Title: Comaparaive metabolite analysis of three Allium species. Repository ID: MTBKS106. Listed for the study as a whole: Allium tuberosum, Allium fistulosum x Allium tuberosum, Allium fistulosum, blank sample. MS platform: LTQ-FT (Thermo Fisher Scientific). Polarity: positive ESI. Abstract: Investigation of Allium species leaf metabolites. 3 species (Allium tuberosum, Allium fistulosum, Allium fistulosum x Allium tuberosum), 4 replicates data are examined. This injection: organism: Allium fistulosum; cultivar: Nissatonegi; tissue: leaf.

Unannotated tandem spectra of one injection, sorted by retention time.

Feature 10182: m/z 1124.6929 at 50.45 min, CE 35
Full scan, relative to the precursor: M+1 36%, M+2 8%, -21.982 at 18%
995.5956: 6
1038.6133: 3
1065.6521: 29
1066.6292: 100
1067.6312: 8
1105.6656: 6
1106.6599: 27

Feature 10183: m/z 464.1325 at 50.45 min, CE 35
179.0309: 4
193.1240: 29
194.0490: 41
195.1515: 99
207.0819: 13
208.0687: 22
209.0493: 100
210.0014: 10
211.1306: 17
213.0975: 4
226.1536: 7
227.0917: 7
238.1701: 4
431.3980: 4
445.4731: 25
446.1554: 17
447.2531: 4
454.3886: 5

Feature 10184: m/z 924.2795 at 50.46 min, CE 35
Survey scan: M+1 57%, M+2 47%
267.1852: 12
281.2181: 19
324.9941: 28
341.1732: 56
355.1176: 45
371.0087: 12
414.9514: 10
429.0197: 100
444.9516: 29
488.5787: 8
500.2957: 9
502.6132: 12
563.1553: 9
626.4899: 7
878.9412: 8
888.4837: 32
905.8307: 18
906.6454: 12

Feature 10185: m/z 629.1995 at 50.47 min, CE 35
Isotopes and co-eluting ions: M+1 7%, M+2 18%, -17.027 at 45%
267.1057: 12
283.0262: 10
415.0558: 42
436.2448: 11
463.0467: 10
515.5109: 16
565.6558: 13
582.6811: 25
584.2523: 20
586.7021: 11
591.3591: 10
592.4595: 35
593.4634: 31
596.9575: 32
598.0632: 14
610.4935: 100
611.4108: 72
612.0433: 20

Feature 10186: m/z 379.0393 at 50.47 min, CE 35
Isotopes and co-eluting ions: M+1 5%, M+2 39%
309.9828: 31
310.9428: 100

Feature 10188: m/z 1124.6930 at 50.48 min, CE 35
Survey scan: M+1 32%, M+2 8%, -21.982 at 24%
995.6145: 8
1038.7288: 3
1065.6504: 46
1066.5974: 100
1067.6652: 8
1096.5449: 3
1105.6232: 9
1106.6606: 27

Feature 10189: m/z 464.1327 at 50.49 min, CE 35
190.9714: 3
193.0401: 29
194.0674: 39
195.1492: 90
196.1476: 4
207.1364: 13
208.0181: 16
209.0820: 100
210.1421: 6
210.9586: 12
213.0739: 4
227.0387: 10
236.1214: 3
350.2766: 4
445.4354: 21
446.4265: 7

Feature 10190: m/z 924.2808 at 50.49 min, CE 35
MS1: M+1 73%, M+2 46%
267.2001: 7
281.1429: 13
325.1821: 21
341.1689: 25
355.1370: 59
370.9218: 25
414.8094: 11
429.0415: 100
444.3934: 10
445.0176: 14
502.7228: 13
518.8454: 9
626.3655: 7
627.3116: 13
763.4554: 8
859.9514: 15
888.4714: 63
905.6215: 17

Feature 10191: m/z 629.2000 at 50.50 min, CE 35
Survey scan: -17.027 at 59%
221.1215: 10
278.1307: 11
315.0262: 12
355.8842: 14
371.2084: 15
372.0829: 28
376.9485: 21
415.2958: 40
436.3914: 13
568.9914: 12
591.3445: 28
592.5806: 24
593.4713: 22
597.0735: 22
610.3990: 88
611.3307: 100
612.2255: 14
619.8963: 16

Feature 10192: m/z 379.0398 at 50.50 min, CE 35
309.9734: 34
310.9464: 100

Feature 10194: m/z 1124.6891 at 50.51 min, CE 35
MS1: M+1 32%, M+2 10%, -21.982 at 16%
994.7065: 5
995.6399: 6
1038.6556: 3
1065.6298: 62
1066.6479: 100
1067.5999: 8
1096.6903: 4
1105.6389: 14
1106.6541: 26

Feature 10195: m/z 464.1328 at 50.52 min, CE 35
193.0594: 35
194.0790: 38
195.0846: 100
196.0578: 7
207.1245: 16
208.0926: 30
209.0326: 96
210.1347: 14
210.9475: 18
213.1461: 4
225.9940: 8
226.9796: 7
261.2977: 4
267.2841: 5
445.3224: 17
446.3852: 13
454.4065: 6
455.0954: 3

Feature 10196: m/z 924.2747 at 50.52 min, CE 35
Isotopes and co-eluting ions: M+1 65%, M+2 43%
267.0912: 17
281.1279: 29
324.9818: 29
340.9298: 44
355.1434: 56
370.8962: 33
429.0296: 100
445.0707: 21
503.0961: 19
519.0856: 14
663.7009: 12
811.7590: 15
867.2238: 13
887.7377: 28
888.4431: 55
905.6662: 14
906.5025: 24
907.3273: 10

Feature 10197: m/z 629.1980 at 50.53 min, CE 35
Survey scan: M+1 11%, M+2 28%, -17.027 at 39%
310.2964: 16
355.2622: 15
370.8002: 14
371.7957: 24
415.3137: 24
416.2066: 19
448.2458: 14
568.2834: 14
573.3437: 14
591.8383: 26
592.5915: 26
593.5225: 56
596.9423: 64
597.6660: 18
598.4562: 15
610.5759: 98
611.4462: 100
613.3464: 16

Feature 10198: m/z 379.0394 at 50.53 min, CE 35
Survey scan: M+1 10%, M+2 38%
310.1363: 42
311.0184: 100

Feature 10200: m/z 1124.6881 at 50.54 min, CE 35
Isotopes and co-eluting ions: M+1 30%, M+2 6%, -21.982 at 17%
994.5487: 5
995.5713: 8
1038.6938: 4
1065.6315: 62
1066.6224: 100
1067.6572: 8
1105.6461: 13
1106.6395: 25

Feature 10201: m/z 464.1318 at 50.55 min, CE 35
178.1085: 5
192.1185: 7
193.2361: 44
194.0699: 35
194.9994: 100
196.0867: 6
207.1026: 15
208.0657: 26
209.0315: 98
210.0705: 12
211.0874: 11
226.9497: 12
338.8762: 5
390.7703: 5
436.4325: 5
445.3699: 25
446.5238: 13
454.3934: 11

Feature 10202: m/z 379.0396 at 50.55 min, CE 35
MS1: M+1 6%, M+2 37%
310.0026: 33
310.9756: 100

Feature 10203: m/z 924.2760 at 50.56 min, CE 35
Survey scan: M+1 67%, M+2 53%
265.1881: 6
267.0567: 11
281.1578: 20
324.9495: 17
341.1541: 38
355.1016: 47
371.0709: 27
429.1149: 100
444.7953: 25
489.2601: 13
503.0602: 16
518.5939: 8
663.6025: 8
778.7137: 7
865.4303: 7
888.3334: 29
905.6110: 34
906.7077: 10

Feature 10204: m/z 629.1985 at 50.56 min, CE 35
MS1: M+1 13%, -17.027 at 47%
288.0438: 13
300.3187: 14
327.2181: 13
372.2276: 15
416.4332: 20
436.2227: 16
437.2570: 18
569.7713: 21
583.4465: 15
585.5682: 14
591.2543: 35
592.2851: 40
593.3820: 23
596.4136: 16
597.3452: 44
598.5449: 18
610.4105: 100
611.3121: 58

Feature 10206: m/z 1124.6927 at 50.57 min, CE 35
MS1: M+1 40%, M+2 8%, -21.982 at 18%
994.6600: 4
995.6812: 7
1038.6816: 5
1065.7139: 64
1066.6155: 100
1067.6720: 8
1096.6229: 4
1105.6941: 13
1106.6857: 26

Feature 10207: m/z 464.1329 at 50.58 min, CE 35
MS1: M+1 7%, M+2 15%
179.0984: 4
192.2316: 5
193.0384: 26
193.9835: 42
195.1129: 100
197.2190: 6
207.1396: 13
208.0861: 29
209.0652: 70
210.0444: 5
211.0533: 9
212.8798: 5
226.1577: 5
227.1701: 15
389.4299: 4
427.2619: 4
444.9443: 5
454.4605: 7

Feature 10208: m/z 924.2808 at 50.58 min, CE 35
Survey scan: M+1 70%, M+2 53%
267.0634: 13
280.9915: 11
324.7372: 8
341.1198: 39
355.0961: 30
370.9516: 21
429.1382: 100
444.6956: 16
502.8943: 10
518.7028: 8
856.9302: 6
861.3633: 5
865.3992: 6
888.0677: 9
888.7642: 41
905.5869: 10
906.4579: 9
907.1570: 6

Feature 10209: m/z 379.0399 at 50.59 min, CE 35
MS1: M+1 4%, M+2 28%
309.9915: 34
310.9683: 100

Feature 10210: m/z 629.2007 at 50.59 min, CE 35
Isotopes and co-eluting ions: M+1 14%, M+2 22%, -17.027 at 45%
223.1601: 21
319.3679: 10
356.1193: 11
358.1171: 12
415.2382: 47
417.3633: 14
446.0226: 23
461.5143: 15
517.3601: 13
583.5515: 31
591.4066: 26
592.3572: 24
593.5186: 66
596.4598: 16
597.2342: 31
598.2542: 13
610.4085: 78
611.4120: 100

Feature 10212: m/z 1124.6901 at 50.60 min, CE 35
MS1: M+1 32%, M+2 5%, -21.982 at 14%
994.5664: 4
995.6571: 7
1038.6263: 4
1065.6591: 40
1066.6271: 100
1067.7026: 7
1096.5912: 4
1105.6523: 9
1106.6521: 24

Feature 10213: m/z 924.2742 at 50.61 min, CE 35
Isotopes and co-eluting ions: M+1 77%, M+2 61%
267.0741: 11
281.0934: 22
325.2454: 13
341.0256: 39
355.1203: 80
370.9573: 23
428.9285: 100
444.9370: 22
501.9363: 6
553.5261: 12
627.5798: 6
853.6211: 10
866.2753: 9
886.7463: 6
888.0736: 34
888.6794: 34
893.4072: 6
906.8583: 7

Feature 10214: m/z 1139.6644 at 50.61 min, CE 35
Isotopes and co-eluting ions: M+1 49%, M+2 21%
1010.6155: 5
1081.6123: 100
1082.6792: 9
1121.6350: 35
1122.6536: 4

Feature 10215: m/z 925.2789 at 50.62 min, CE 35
281.1379: 25
325.0721: 33
341.1093: 52
342.0048: 16
355.0060: 100
356.1503: 22
370.9109: 32
429.0541: 96
430.1581: 75
444.8364: 30
445.8775: 13
502.7734: 18
503.7053: 10
520.0731: 10
888.5082: 46
889.4797: 80
906.4983: 25
907.3999: 12

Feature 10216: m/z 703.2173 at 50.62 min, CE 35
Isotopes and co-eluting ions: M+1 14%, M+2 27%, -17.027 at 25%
266.9631: 18
281.1157: 22
341.2013: 24
355.1045: 32
356.0570: 20
370.9128: 36
371.9529: 29
428.9629: 64
430.0363: 55
444.9288: 74
446.0568: 54
612.9460: 100
665.2371: 15
666.5728: 65
667.7206: 56
684.4350: 31
685.2882: 88
686.3160: 28

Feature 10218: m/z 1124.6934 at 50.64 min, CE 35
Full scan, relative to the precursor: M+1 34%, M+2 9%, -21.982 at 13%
994.5889: 4
995.5540: 7
1038.6089: 4
1065.6487: 54
1066.6189: 100
1067.7386: 6
1096.6689: 4
1105.6631: 13
1106.6913: 25

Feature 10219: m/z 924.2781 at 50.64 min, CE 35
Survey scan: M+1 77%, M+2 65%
267.0435: 11
281.0679: 31
325.0581: 20
341.1553: 33
355.1798: 69
370.9689: 27
428.9437: 100
444.9962: 28
518.8345: 11
555.2463: 6
561.5810: 9
650.1691: 7
650.8470: 7
810.6602: 7
853.5350: 8
867.1512: 8
887.3985: 13
888.4673: 53

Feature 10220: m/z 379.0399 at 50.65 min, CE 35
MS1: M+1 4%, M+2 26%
309.9734: 34
310.9596: 100

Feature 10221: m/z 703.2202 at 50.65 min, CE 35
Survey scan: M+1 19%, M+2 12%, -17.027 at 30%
281.1388: 22
315.0441: 15
341.0893: 27
342.1256: 16
355.0674: 30
355.9593: 17
371.0167: 28
371.9803: 33
428.9478: 62
430.0306: 61
445.0049: 64
445.9006: 35
612.9440: 98
666.7786: 52
667.6946: 34
684.6643: 63
685.3942: 100
686.3061: 16

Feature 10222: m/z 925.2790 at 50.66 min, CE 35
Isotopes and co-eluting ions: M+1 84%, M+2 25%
266.8582: 14
281.0847: 22
325.1180: 18
327.1649: 10
341.0254: 40
342.0569: 20
355.0729: 43
356.1577: 15
371.0457: 34
428.9687: 100
430.0227: 73
445.0726: 33
445.9304: 13
518.9260: 19
795.2700: 11
888.5549: 64
889.4324: 47
890.0862: 12

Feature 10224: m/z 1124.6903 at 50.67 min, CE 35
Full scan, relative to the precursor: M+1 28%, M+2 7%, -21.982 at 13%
994.5924: 3
995.6166: 9
1038.7395: 4
1065.7990: 45
1066.7184: 100
1067.7289: 9
1096.6656: 4
1105.8053: 7
1106.7188: 29

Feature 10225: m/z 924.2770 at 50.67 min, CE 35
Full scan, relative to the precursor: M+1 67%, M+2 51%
266.9082: 7
281.1123: 13
325.0089: 16
341.1065: 41
355.1128: 49
371.0286: 17
429.0412: 100
444.8049: 12
503.0586: 8
553.4932: 14
576.3598: 7
650.5639: 9
863.5451: 4
877.6260: 5
887.5134: 6
888.4330: 58
892.5168: 4
905.6443: 20

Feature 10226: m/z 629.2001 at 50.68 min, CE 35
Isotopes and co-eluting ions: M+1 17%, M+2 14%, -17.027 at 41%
221.0127: 16
281.0578: 16
315.3157: 17
354.9597: 13
371.9990: 27
377.1450: 17
415.2188: 48
445.1808: 16
576.3704: 31
583.0092: 24
591.3997: 15
592.1338: 24
593.4957: 44
597.2504: 49
598.2343: 14
610.3283: 100
611.1890: 90
611.7997: 16

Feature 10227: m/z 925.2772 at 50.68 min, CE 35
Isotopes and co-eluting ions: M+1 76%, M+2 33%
281.0923: 25
325.1071: 20
341.0385: 33
355.0793: 100
356.0139: 52
371.0493: 24
372.0714: 27
428.9266: 97
430.0513: 58
444.8162: 18
504.1632: 19
518.9268: 14
548.0855: 32
616.6252: 15
888.4048: 39
889.4429: 72
905.9119: 15
907.5841: 22

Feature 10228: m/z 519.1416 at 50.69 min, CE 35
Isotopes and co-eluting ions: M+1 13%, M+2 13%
265.0417: 3
267.1396: 16
281.0619: 100
415.1470: 4
500.4157: 3
501.4155: 4
502.8531: 57

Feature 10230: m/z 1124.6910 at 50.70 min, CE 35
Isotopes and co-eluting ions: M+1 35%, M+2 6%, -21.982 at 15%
994.9229: 3
995.6572: 7
1038.7673: 3
1065.7706: 32
1066.6598: 100
1067.6660: 7
1096.6726: 4
1105.5967: 4
1106.6328: 27

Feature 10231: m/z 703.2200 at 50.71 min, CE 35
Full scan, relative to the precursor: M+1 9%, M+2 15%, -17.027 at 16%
266.9957: 15
296.9138: 13
341.1002: 13
355.0935: 17
356.1324: 16
370.9278: 25
371.8235: 13
429.0468: 56
430.0750: 37
444.8120: 36
445.8904: 46
503.2657: 13
613.0059: 67
641.2339: 13
666.5187: 36
667.6548: 52
684.6187: 26
685.3113: 100

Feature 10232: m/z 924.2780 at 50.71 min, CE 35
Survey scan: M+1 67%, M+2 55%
267.0612: 20
281.1154: 22
325.1271: 15
326.8341: 5
341.0248: 43
355.1243: 75
371.0745: 15
428.5090: 11
429.1315: 100
444.8823: 16
503.0278: 6
553.3177: 5
626.0120: 4
853.7155: 9
887.8758: 14
888.5573: 41
905.5726: 13
906.2499: 4

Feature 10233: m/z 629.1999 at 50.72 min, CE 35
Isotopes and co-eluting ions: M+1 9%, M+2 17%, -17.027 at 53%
221.2249: 12
223.0908: 12
270.9110: 12
354.9926: 13
372.0138: 18
415.1857: 32
429.0936: 13
444.6728: 13
570.3221: 27
591.4561: 25
592.3700: 25
593.3998: 48
596.7949: 43
597.4672: 26
598.6066: 12
610.4316: 94
611.4257: 100
612.5140: 18

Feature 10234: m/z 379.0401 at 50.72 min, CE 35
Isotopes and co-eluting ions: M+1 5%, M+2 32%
309.9983: 32
310.9940: 100

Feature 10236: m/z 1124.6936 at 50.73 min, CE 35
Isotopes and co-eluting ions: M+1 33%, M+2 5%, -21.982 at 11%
994.5908: 5
995.6516: 8
1038.6731: 4
1065.6272: 64
1066.6299: 100
1067.5187: 8
1096.6614: 3
1105.7147: 16
1106.6890: 25

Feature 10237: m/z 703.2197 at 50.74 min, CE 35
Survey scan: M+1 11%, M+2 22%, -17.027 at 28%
267.1083: 15
296.9513: 11
341.1551: 20
342.1464: 14
355.0968: 27
355.9416: 14
370.8758: 26
371.9078: 25
428.9316: 43
430.0284: 63
444.8983: 43
445.9330: 36
503.1091: 11
613.1300: 45
666.5626: 38
667.6211: 60
685.2086: 100
686.2134: 16

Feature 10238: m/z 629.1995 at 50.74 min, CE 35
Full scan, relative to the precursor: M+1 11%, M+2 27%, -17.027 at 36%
271.0700: 15
404.2092: 11
415.2739: 34
416.1727: 18
429.0021: 13
516.4471: 11
553.2073: 12
582.7585: 20
591.4326: 25
592.3745: 12
593.3912: 35
595.9200: 13
597.3179: 49
598.3491: 27
610.5492: 100
611.4547: 81
615.5544: 12
619.8483: 14

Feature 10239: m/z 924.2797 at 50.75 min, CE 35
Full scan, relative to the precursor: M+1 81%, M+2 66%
281.1120: 14
325.0325: 21
341.0840: 37
342.0954: 17
355.0752: 52
356.0832: 21
370.9784: 29
371.8824: 13
429.0004: 100
430.1351: 42
444.9099: 23
445.9050: 14
502.5868: 10
519.7735: 9
888.2018: 27
889.3287: 50
894.2263: 10
906.6255: 16

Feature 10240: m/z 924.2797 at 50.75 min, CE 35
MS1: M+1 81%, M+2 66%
266.9742: 11
281.1441: 11
325.1189: 23
341.0389: 35
355.1450: 67
371.0062: 18
373.2964: 6
428.9565: 100
444.9138: 19
502.8611: 9
553.2770: 8
829.2510: 7
887.1491: 8
887.8347: 5
888.5851: 44
905.0886: 8
905.8156: 7
906.7874: 10

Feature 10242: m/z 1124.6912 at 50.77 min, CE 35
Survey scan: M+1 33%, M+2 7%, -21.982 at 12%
995.5830: 7
1038.7244: 4
1065.7362: 47
1066.6292: 100
1067.6736: 7
1096.6770: 4
1105.7439: 9
1106.6989: 26

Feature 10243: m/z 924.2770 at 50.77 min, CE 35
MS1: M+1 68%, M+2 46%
267.0502: 15
281.0694: 23
325.0439: 14
341.0439: 36
354.9839: 78
371.1049: 22
428.9869: 100
445.0875: 14
502.7070: 7
553.7748: 5
650.4560: 5
663.4720: 5
664.6502: 7
811.1685: 4
887.8438: 21
888.6108: 44
905.3975: 19
906.4982: 6

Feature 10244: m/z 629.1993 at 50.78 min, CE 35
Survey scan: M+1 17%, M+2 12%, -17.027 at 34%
371.1828: 18
371.9944: 21
415.2701: 53
416.3707: 15
437.3183: 13
516.3398: 13
554.7228: 14
568.8486: 14
583.3358: 22
591.4199: 37
592.5361: 55
593.4438: 43
596.6284: 19
597.2900: 55
598.2880: 29
610.5947: 100
611.5350: 98
619.9249: 16

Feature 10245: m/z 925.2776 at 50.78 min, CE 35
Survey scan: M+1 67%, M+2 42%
267.0974: 8
281.1961: 21
282.1835: 7
325.0201: 20
340.9899: 33
342.0267: 9
355.0479: 47
356.1499: 25
358.6506: 7
371.0002: 13
428.9465: 100
430.0573: 48
444.9820: 14
445.8876: 12
518.8639: 11
520.1053: 9
888.4349: 31
889.5707: 58

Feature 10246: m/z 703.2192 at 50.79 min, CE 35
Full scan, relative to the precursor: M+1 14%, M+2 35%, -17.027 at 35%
267.0898: 24
281.1245: 25
341.1493: 22
342.0864: 28
355.1135: 25
356.0261: 22
370.9796: 36
371.9847: 24
429.0063: 43
430.0523: 59
444.9457: 59
446.0016: 46
613.0681: 79
666.6166: 48
667.6931: 44
684.6096: 18
685.3336: 100
686.3766: 24

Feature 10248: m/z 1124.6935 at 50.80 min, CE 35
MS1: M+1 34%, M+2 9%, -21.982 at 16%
994.5900: 3
995.6041: 6
1038.6373: 3
1065.7618: 35
1066.6541: 100
1067.6072: 7
1096.6902: 4
1105.8566: 7
1106.7146: 28

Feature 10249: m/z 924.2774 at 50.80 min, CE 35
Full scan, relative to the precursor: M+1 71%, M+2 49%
267.0203: 12
281.1761: 20
325.1042: 18
327.0101: 6
341.1448: 42
355.0030: 56
370.9023: 18
429.0156: 100
444.9018: 15
502.7952: 10
626.5500: 10
790.8195: 6
853.1887: 5
866.0021: 6
887.4349: 6
888.4204: 59
905.7889: 13
906.5322: 20

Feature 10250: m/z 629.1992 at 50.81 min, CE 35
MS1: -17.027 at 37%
266.8972: 7
315.0596: 9
327.0299: 8
383.2523: 7
415.2069: 41
429.4611: 12
476.0533: 8
515.4007: 9
517.8127: 15
556.5482: 12
569.7657: 10
572.0558: 8
591.2879: 15
592.2455: 36
593.3534: 16
597.3157: 75
610.5674: 100
611.4995: 60

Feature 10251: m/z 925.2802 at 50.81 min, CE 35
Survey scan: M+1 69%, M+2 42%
266.9622: 12
281.0944: 13
325.0865: 17
341.0920: 40
342.1120: 13
355.0465: 60
356.0297: 24
370.9747: 28
372.1158: 14
428.9329: 100
430.0015: 30
444.9459: 16
446.1013: 11
502.8862: 12
553.4745: 8
888.5485: 48
889.5955: 31
906.5102: 10

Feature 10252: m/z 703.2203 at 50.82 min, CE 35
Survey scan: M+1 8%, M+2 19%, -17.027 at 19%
223.1671: 22
341.0227: 25
342.0963: 28
355.1935: 31
356.0803: 17
371.0010: 38
372.0508: 36
429.0056: 72
429.9847: 71
445.0162: 51
445.8771: 88
503.2430: 34
612.9233: 91
666.4152: 32
667.3780: 62
684.5444: 29
685.3069: 100
686.3907: 23

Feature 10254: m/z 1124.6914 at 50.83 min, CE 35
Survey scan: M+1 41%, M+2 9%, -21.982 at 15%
994.6093: 3
995.6078: 7
1038.7424: 4
1065.7529: 47
1066.6406: 100
1067.6829: 8
1096.6581: 4
1105.6447: 8
1106.6696: 24

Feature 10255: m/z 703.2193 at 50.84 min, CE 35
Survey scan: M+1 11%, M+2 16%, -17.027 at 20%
267.1078: 26
281.2209: 28
341.0814: 37
355.0933: 34
356.1516: 23
370.9124: 50
371.9856: 46
428.9280: 85
430.0102: 73
444.8841: 81
446.0053: 51
503.3054: 58
612.9678: 94
666.5325: 77
667.5795: 85
684.3248: 22
685.2349: 100
686.1662: 27

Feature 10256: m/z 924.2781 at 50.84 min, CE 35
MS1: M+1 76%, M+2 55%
267.2166: 11
281.1017: 14
297.0869: 4
325.0426: 19
341.0198: 23
355.1714: 57
370.4438: 7
371.0442: 16
429.0972: 100
444.8383: 26
502.6973: 8
664.4636: 5
866.6174: 10
879.1703: 4
887.8255: 8
888.4876: 37
905.9888: 16
906.8791: 4

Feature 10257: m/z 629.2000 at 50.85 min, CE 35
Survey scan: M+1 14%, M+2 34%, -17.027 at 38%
223.1019: 17
327.0945: 12
370.9512: 21
372.0235: 14
399.9536: 24
415.1808: 49
495.1479: 15
499.4128: 13
571.8589: 12
591.3449: 44
592.2781: 31
593.3917: 23
597.1569: 41
598.1711: 18
599.4151: 10
610.2704: 51
611.2855: 100
612.4942: 12

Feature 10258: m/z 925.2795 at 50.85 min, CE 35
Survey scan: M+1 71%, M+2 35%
266.8748: 20
280.9868: 24
325.0960: 9
341.0966: 44
342.1141: 9
355.1436: 56
356.0958: 14
370.9435: 30
428.9166: 100
429.9459: 64
444.8978: 23
502.8584: 12
504.0624: 13
548.8184: 28
888.3585: 27
888.9827: 19
889.6121: 54
907.3998: 12

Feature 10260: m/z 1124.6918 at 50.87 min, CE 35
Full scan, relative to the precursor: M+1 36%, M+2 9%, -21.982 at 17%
995.6019: 7
1038.6150: 4
1065.7432: 30
1066.6705: 100
1067.6621: 6
1096.6814: 4
1105.8088: 5
1106.6945: 27

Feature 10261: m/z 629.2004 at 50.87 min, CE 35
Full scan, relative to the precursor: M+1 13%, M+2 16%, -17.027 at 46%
221.1288: 23
315.0173: 24
355.7978: 18
370.4020: 22
372.6791: 16
415.2269: 60
444.4526: 15
552.5694: 26
568.2463: 14
591.5586: 14
592.6027: 21
593.4780: 29
597.2819: 66
598.3198: 21
610.3990: 100
611.2236: 65
612.4697: 33
619.6396: 21

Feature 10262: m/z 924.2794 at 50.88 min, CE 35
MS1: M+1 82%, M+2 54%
267.0457: 17
281.1288: 22
325.1059: 24
327.1201: 9
341.0009: 50
355.1898: 91
370.9598: 33
429.0236: 100
444.9136: 37
502.9503: 8
518.6655: 8
650.1559: 12
663.7244: 8
866.3599: 8
887.6386: 17
888.5818: 61
905.4562: 18
906.5638: 7

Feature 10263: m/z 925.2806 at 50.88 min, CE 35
281.0525: 25
324.8709: 25
326.0853: 15
341.0712: 35
342.1331: 20
355.0458: 46
356.0604: 32
370.9990: 13
429.0097: 100
430.0247: 40
444.9945: 15
446.1005: 20
627.5997: 15
829.4453: 12
831.8076: 12
888.3431: 18
889.3801: 71
906.3156: 19

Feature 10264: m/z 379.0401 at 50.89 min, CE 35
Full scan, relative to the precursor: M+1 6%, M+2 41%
310.0079: 34
310.9850: 100

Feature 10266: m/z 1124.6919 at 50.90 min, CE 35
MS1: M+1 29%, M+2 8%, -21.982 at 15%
994.6302: 5
995.5916: 6
1038.7123: 4
1065.6733: 74
1066.6455: 100
1067.6357: 6
1096.6932: 3
1105.6381: 19
1106.6182: 23

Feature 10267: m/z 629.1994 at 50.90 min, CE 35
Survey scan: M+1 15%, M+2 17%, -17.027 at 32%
316.0599: 21
415.2740: 64
429.2869: 22
436.3082: 18
477.1676: 20
516.2704: 17
537.8716: 20
554.0396: 17
583.1906: 36
584.3698: 21
592.2341: 48
593.3505: 63
597.4695: 60
598.2800: 36
600.2564: 25
610.4069: 100
611.3445: 69
620.1054: 21

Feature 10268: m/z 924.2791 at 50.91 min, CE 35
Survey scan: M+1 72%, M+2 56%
267.1970: 7
281.1072: 16
325.0925: 20
341.0988: 36
355.0816: 44
370.9878: 16
429.0234: 100
445.0509: 20
502.8240: 11
518.7125: 9
592.7744: 6
650.6158: 4
877.5703: 4
887.9646: 27
888.7998: 18
905.1198: 5
905.9893: 6
906.6492: 9

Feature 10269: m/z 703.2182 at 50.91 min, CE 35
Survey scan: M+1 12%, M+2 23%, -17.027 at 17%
266.9351: 16
281.1192: 21
340.9911: 17
355.0375: 19
370.9786: 33
371.9942: 27
429.0268: 40
429.9869: 72
444.8004: 50
445.9464: 48
503.2670: 100
597.9404: 15
612.9373: 78
666.2457: 21
666.8661: 15
667.5220: 37
684.4738: 32
685.2655: 82
